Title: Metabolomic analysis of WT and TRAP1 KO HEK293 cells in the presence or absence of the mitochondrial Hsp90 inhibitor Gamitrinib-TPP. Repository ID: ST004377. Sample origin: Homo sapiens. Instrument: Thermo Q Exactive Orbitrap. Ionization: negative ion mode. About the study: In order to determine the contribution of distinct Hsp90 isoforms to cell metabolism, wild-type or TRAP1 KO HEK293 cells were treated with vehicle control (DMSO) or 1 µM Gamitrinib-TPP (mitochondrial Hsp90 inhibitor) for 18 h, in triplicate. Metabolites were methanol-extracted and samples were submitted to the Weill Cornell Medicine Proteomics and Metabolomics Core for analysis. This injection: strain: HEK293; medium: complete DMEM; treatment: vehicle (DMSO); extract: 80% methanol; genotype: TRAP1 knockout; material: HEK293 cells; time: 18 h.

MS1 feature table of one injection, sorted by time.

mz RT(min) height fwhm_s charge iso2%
176.936 21.26 3.0e4 5 - -
145.963 21.26 3.0e4 8 - -
112.999 21.26 3.0e4 7 - -
73.030 21.26 3.0e4 10 - -
136.052 21.26 2.8e4 5 - -
144.030 21.26 2.8e4 8 - -
227.015 21.26 2.8e4 7 - -
254.961 21.26 2.6e4 5 - -
174.955 21.26 2.6e4 5 - -
153.031 21.26 2.6e4 5 - -
172.026 21.26 2.5e4 5 - -
138.031 21.26 2.5e4 5 - -
152.047 21.26 2.5e4 5 - -
129.031 21.26 2.5e4 7 - -
148.025 21.26 2.4e4 10 - -
112.986 21.26 2.4e4 7 - -
139.051 21.26 2.4e4 5 - -
155.002 21.37 3.1e5 4 - -
98.025 21.37 1.3e5 7 - -
89.025 21.37 7.4e4 15 - -
194.906 21.42 2.7e5 13 - -
272.884 21.42 7.7e4 10 - -
195.906 21.42 4.8e4 11 - -
94.981 21.44 3.1e5 16 - -
242.985 21.44 1.4e5 16 - -
244.982 21.44 5.0e4 9 - -
146.966 21.44 3.6e4 13 - -
86.025 21.46 3.1e5 10 - -
88.988 21.46 3.1e5 10 - -
100.004 21.46 3.1e5 10 - -
88.004 21.46 2.9e5 12 - -
74.025 21.46 2.7e5 10 - -
87.009 21.46 2.7e5 10 - -
116.035 21.46 2.7e5 15 1 -
112.004 21.46 2.6e5 10 - -
91.030 21.46 2.6e5 10 - -
82.030 21.46 2.0e5 9 - -
89.043 21.46 1.9e5 9 - -
110.036 21.46 1.7e5 5 - -
90.020 21.46 1.4e5 5 - -
115.015 21.46 1.4e5 5 - -
118.015 21.46 1.3e5 5 - -
104.026 21.46 1.2e5 13 - -
83.001 21.46 1.1e5 12 - -
109.004 21.46 1.1e5 5 - -
169.062 21.46 1.1e5 6 - -
98.036 21.46 1.0e5 10 - -
121.041 21.46 1.0e5 15 - -
99.028 21.46 1.0e5 12 - -
101.036 21.46 9.0e4 9 - -
89.996 21.46 8.6e4 15 - -
84.028 21.46 8.5e4 12 - -
87.020 21.46 7.9e4 12 - -
103.999 21.46 7.8e4 5 - -
91.004 21.46 7.6e4 5 - -
72.009 21.46 7.2e4 10 - -
96.033 21.46 5.7e4 13 - -
94.030 21.46 4.3e4 13 - -
105.019 21.46 3.9e4 13 - -
85.041 21.46 3.7e4 13 - -
105.046 21.46 3.4e4 10 - -
121.004 21.46 3.2e4 9 - -
92.012 21.46 3.0e4 5 - -
81.046 21.46 2.7e4 14 - -
100.988 21.46 2.6e4 8 - -
124.015 21.48 3.1e5 5 - -
141.031 21.48 2.8e5 5 1 12
120.020 21.48 2.7e5 5 - -
138.031 21.48 2.6e5 5 - -
132.030 21.48 2.5e5 5 - -
131.036 21.48 2.4e5 5 - -
313.079 21.48 2.0e5 5 - -
152.047 21.48 2.0e5 14 - -
124.052 21.48 1.9e5 5 - -
155.046 21.48 1.9e5 14 - -
150.031 21.48 1.8e5 5 - -
126.020 21.48 1.8e5 14 - -
127.015 21.48 1.7e5 5 - -
140.047 21.48 1.7e5 14 - -
126.031 21.48 1.7e5 5 - -
123.020 21.48 1.6e5 6 - -
166.994 21.48 1.5e5 5 - -
130.015 21.48 1.5e5 6 - -
129.031 21.48 1.3e5 14 - -
127.051 21.48 1.3e5 14 - -
144.030 21.48 1.3e5 14 - -
135.031 21.48 1.2e5 5 - -
132.020 21.48 1.1e5 5 - -
149.009 21.48 1.1e5 14 - -
139.015 21.48 1.1e5 14 - -
136.015 21.48 1.0e5 5 - -
147.031 21.48 1.0e5 5 - -
110.025 21.48 1.0e5 15 - -
156.030 21.48 9.7e4 14 - -
118.041 21.48 9.4e4 14 - -
161.047 21.48 9.1e4 5 - -
168.041 21.48 8.9e4 14 - -
115.004 21.48 8.8e4 14 - -
146.036 21.48 8.4e4 5 - -
112.041 21.48 8.0e4 15 - -
157.025 21.48 8.0e4 5 - -
172.025 21.48 7.7e4 14 - -
142.026 21.48 7.5e4 10 - -
73.030 21.48 7.0e4 15 - -
140.035 21.48 5.7e4 14 - -
154.026 21.48 5.7e4 14 - -
127.999 21.48 5.6e4 10 - -
124.999 21.48 5.6e4 5 - -
82.041 21.48 5.2e4 9 - -
162.031 21.48 4.7e4 14 - -
174.041 21.48 3.8e4 14 - -
146.046 21.48 3.7e4 12 - -
144.044 21.48 3.1e4 13 - -
194.947 21.48 2.8e4 18 - -
126.056 21.48 2.7e4 14 - -
199.036 21.48 2.7e4 14 - -
176.984 21.48 2.6e4 16 - -
188.058 21.48 2.5e4 13 - -
123.007 21.48 2.4e4 15 - -
216.929 21.48 2.4e4 20 - -
188.020 21.48 2.4e4 13 - -
172.036 21.48 2.4e4 13 - -
184.961 21.51 9.0e4 14 - -
385.975 21.51 3.7e4 14 - -
80.002 21.55 2.7e5 9 - -
97.004 21.55 2.6e5 10 - -
103.015 21.55 2.1e5 6 - -
94.005 21.55 1.9e5 12 - -
82.017 21.55 1.5e5 14 - -
107.013 21.55 1.3e5 10 - -
89.015 21.55 8.3e4 9 - -
107.036 21.55 6.9e4 10 - -
107.997 21.55 5.8e4 9 - -
83.997 21.55 5.4e4 10 - -
79.030 21.55 5.4e4 17 - -
96.020 21.55 5.2e4 13 - -
117.030 21.55 5.2e4 21 - -
99.992 21.55 4.9e4 13 - -
79.018 21.55 4.7e4 10 - -
112.015 21.55 4.2e4 15 - -
102.010 21.55 4.1e4 10 - -
94.041 21.55 4.1e4 10 - -
105.010 21.55 3.5e4 14 - -
71.014 21.55 2.4e4 14 - -
136.052 21.57 2.4e5 9 - -
116.026 21.57 1.6e5 9 - -
150.031 21.57 1.4e5 9 - -
135.020 21.57 1.3e5 9 - -
130.041 21.57 1.2e5 14 - -
118.005 21.57 1.1e5 15 - -
112.999 21.57 1.1e5 10 - -
119.025 21.57 1.1e5 9 - -
115.051 21.57 1.0e5 14 - -
149.047 21.57 9.8e4 14 - -
180.042 21.57 9.5e4 14 - -
145.052 21.57 9.4e4 14 - -
255.233 21.57 8.3e4 16 - -
146.036 21.57 8.2e4 9 - -
161.047 21.57 8.0e4 9 - -
283.265 21.57 7.6e4 16 1 -
123.057 21.57 4.6e4 13 - -
145.016 21.57 4.6e4 9 - -
142.015 21.57 3.9e4 9 - -
142.051 21.57 3.9e4 14 - -
138.020 21.57 3.8e4 14 - -
141.067 21.57 3.0e4 13 - -
195.052 21.57 2.5e4 13 - -
110.044 21.57 2.3e4 16 - -
148.052 21.59 2.1e5 14 - -
175.063 21.59 6.3e4 14 - -
192.042 21.59 2.9e4 13 - -
196.073 21.59 2.7e4 13 - -
174.955 21.59 2.3e4 13 - -
175.025 21.63 1.0e5 13 - -
232.979 21.63 5.6e4 23 - -
141.021 21.65 4.6e4 10 - -
144.020 21.65 3.6e4 10 - -
73.017 21.72 2.9e5 8 - -
197.976 21.72 1.7e5 13 - -
80.917 21.72 1.7e5 8 - -
78.919 21.72 1.6e5 8 - -
218.941 21.72 3.8e4 10 - -
99.045 21.72 3.1e4 8 - -
116.997 21.72 2.6e4 18 - -
415.970 21.81 2.9e5 8 - -
362.970 21.81 2.4e5 7 - -
230.986 21.81 1.0e5 8 - -
394.005 21.81 1.0e5 8 - -
397.963 21.81 6.9e4 8 - -
128.961 21.81 6.8e4 7 - -
247.973 21.81 4.8e4 10 - -
192.002 21.81 4.0e4 17 - -
